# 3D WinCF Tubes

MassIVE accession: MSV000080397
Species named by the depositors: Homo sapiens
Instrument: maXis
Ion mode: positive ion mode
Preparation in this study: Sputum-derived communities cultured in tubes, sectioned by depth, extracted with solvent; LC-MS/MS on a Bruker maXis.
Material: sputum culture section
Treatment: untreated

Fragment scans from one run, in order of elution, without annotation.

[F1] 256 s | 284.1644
strong (>30%): 159.068 184.075 198.094 172.073 185.081
medium (5-30%): 173.081 130.064 120.043 268.177 284.165

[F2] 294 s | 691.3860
strong (>30%): 357.187 211.130
medium (5-30%): 358.195 353.225 354.233 674.382 212.137 339.107 170.057 355.233

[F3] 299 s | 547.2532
strong (>30%): 547.251
medium (5-30%): 369.202 186.797 214.095 440.263 240.172 353.216 223.022 297.136 246.972

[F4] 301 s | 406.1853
strong (>30%): 276.158 175.062
medium (5-30%): 277.165 406.185 191.058 275.142 175.089 246.146 274.139 192.075

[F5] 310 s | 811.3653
strong (>30%): 406.187 407.189
medium (5-30%): 408.192 276.158 491.135 761.432 511.748 598.035 415.298 142.052

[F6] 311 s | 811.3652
strong (>30%): 406.187 276.157
medium (5-30%): 407.187 95.083 217.793 164.025 408.197 327.146 404.172 149.066

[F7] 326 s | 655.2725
strong (>30%): 655.273
medium (5-30%): 409.163 410.162 334.290 179.086 277.164 524.284 364.194 376.304 399.276

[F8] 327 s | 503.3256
strong (>30%): 244.170 260.164 261.166
medium (5-30%): 245.172 242.158
weak (<5%): 159.065 246.178 245.229 223.801 171.031

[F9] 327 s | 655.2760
strong (>30%): 655.275
medium (5-30%): 409.164 300.856 442.992 537.295 382.658 262.134 341.314 638.269 543.024

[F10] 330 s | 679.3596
strong (>30%): 420.203 276.159
medium (5-30%): 274.143 421.204 277.168 622.208 388.180 322.153 438.252 677.295

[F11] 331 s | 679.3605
strong (>30%): 420.200 421.205 276.157
medium (5-30%): 274.141 409.165 277.164 191.057 422.203 260.160 420.262

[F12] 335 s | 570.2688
strong (>30%): 570.269
medium (5-30%): 260.161 542.271 182.118 490.210 196.132
weak (<5%): 137.083 160.100 441.228 336.152

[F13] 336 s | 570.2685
strong (>30%): 570.269
medium (5-30%): 288.177 201.023 184.096 542.267 160.100 186.119 219.033 242.142 310.122

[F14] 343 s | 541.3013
strong (>30%): 282.146 280.163 283.145
medium (5-30%): 260.160 270.182 272.164 413.019 258.183 280.189 284.157

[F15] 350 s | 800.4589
strong (>30%): 282.147 260.164
medium (5-30%): 283.150 575.279 261.170 576.280 280.167
weak (<5%): 558.269 557.268 258.185

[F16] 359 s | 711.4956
strong (>30%): 297.289 437.193 299.307 298.293
medium (5-30%): 280.266 300.305 282.281 323.309 438.193 439.202

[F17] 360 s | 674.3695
strong (>30%): 260.164 258.150
medium (5-30%): 261.167 388.173
weak (<5%): 162.005 363.293 477.735 379.345 156.081 198.128

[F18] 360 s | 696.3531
strong (>30%): 437.194 438.197
medium (5-30%): 286.178 439.203
weak (<5%): 284.160 436.880 282.149 203.106 352.205 435.299

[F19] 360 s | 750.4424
strong (>30%): 437.194 458.329 438.196
medium (5-30%): 270.184 459.332 604.393 312.184 269.048 279.134 589.337

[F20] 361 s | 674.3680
strong (>30%): 260.165 258.150
medium (5-30%): 261.166 262.170 437.191 286.181
weak (<5%): 259.771 377.246 259.155 523.257

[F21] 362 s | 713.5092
strong (>30%): 299.306
medium (5-30%): 300.308 282.279 437.192 297.290 283.283
weak (<5%): 301.313 438.196 280.262 298.298

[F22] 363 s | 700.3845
strong (>30%): 286.180
medium (5-30%): 287.182 437.194 438.199
weak (<5%): 444.282 288.186 253.285 415.108 129.103 250.317

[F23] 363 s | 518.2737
strong (>30%): 260.164 258.148
medium (5-30%): 261.164 159.092 185.125 185.095 419.211 288.187 101.075 142.832

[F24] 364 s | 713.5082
strong (>30%): 299.306
medium (5-30%): 300.308 282.279 437.193 297.289
weak (<5%): 280.264 283.284 438.198 301.311 300.361

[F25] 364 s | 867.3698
strong (>30%): 453.167 454.173
medium (5-30%): 437.193 455.169 286.178 454.254 273.151 104.106 639.007 309.209

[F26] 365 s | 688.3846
strong (>30%): 274.180
medium (5-30%): 276.158 275.185 270.186 271.188
weak (<5%): 437.196 272.196 299.300 175.060 416.206

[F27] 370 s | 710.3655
strong (>30%): 437.194 438.195
medium (5-30%): 299.306 282.283 297.288 294.187 439.204 300.313 280.261
weak (<5%): 295.189

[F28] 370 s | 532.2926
strong (>30%): 274.181 260.164 270.186 272.203 258.150 275.182 261.168
medium (5-30%): 286.160 262.169 159.091

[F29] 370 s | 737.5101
strong (>30%): 437.193 323.307 438.197
medium (5-30%): 324.310 306.281 184.074 439.201 385.000 284.205 130.054

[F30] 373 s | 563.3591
strong (>30%): 292.167 272.201 288.195 294.184 295.186 289.199 293.171 273.203
medium (5-30%): 290.205 274.200
